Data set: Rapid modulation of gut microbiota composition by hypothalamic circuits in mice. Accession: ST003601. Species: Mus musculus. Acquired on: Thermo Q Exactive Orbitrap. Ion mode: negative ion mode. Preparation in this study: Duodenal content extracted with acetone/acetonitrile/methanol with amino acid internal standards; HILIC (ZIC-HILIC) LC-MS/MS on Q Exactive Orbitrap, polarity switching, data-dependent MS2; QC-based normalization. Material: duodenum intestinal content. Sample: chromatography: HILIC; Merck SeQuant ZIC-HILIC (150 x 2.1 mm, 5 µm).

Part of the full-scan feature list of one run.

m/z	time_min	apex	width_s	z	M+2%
91.021	8.90	5.0e4	46	-	-
122.026	8.90	4.4e4	46	-	-
357.089	8.96	8.4e5	26	-	-
330.167	8.96	4.4e5	13	-	-
457.186	8.96	4.1e5	10	-	-
187.110	8.96	2.9e5	13	-	-
421.209	8.96	2.0e5	20	-	-
411.148	8.96	1.3e5	20	-	-
217.038	8.96	1.2e5	16	-	-
445.231	8.96	7.9e4	26	-	-
461.208	8.96	6.4e4	16	-	-
223.901	8.96	5.8e4	23	-	-
431.251	9.01	7.5e5	16	-	-
428.252	9.01	6.6e5	13	-	-
467.228	9.01	5.0e5	16	-	-
464.228	9.01	3.1e5	13	-	-
289.069	9.01	2.9e5	10	-	-
362.139	9.01	2.7e5	13	-	-
657.326	9.01	1.8e5	16	-	-
90.994	9.01	1.1e5	107	-	-
494.239	9.01	9.7e4	26	-	-
419.197	9.01	6.6e4	26	-	-
352.165	9.07	6.1e5	23	1	31
301.096	9.07	4.4e5	13	-	-
558.296	9.07	1.7e5	26	-	-
469.225	9.07	1.6e5	13	-	-
458.262	9.07	1.4e5	20	-	-
455.174	9.07	9.6e4	36	-	-
538.314	9.12	7.0e5	10	1	-
338.149	9.12	6.7e5	16	-	-
302.172	9.12	5.5e5	16	-	-
217.120	9.12	2.4e5	20	-	-
340.146	9.12	2.2e5	29	-	-
552.284	9.12	2.0e5	23	-	-
93.010	9.12	6.2e4	13	-	-
247.040	9.18	5.7e5	13	-	-
154.059	9.18	4.1e5	13	-	-
275.053	9.18	2.5e5	16	-	-
500.272	9.18	1.7e5	10	-	-
284.161	9.18	1.2e5	10	-	-
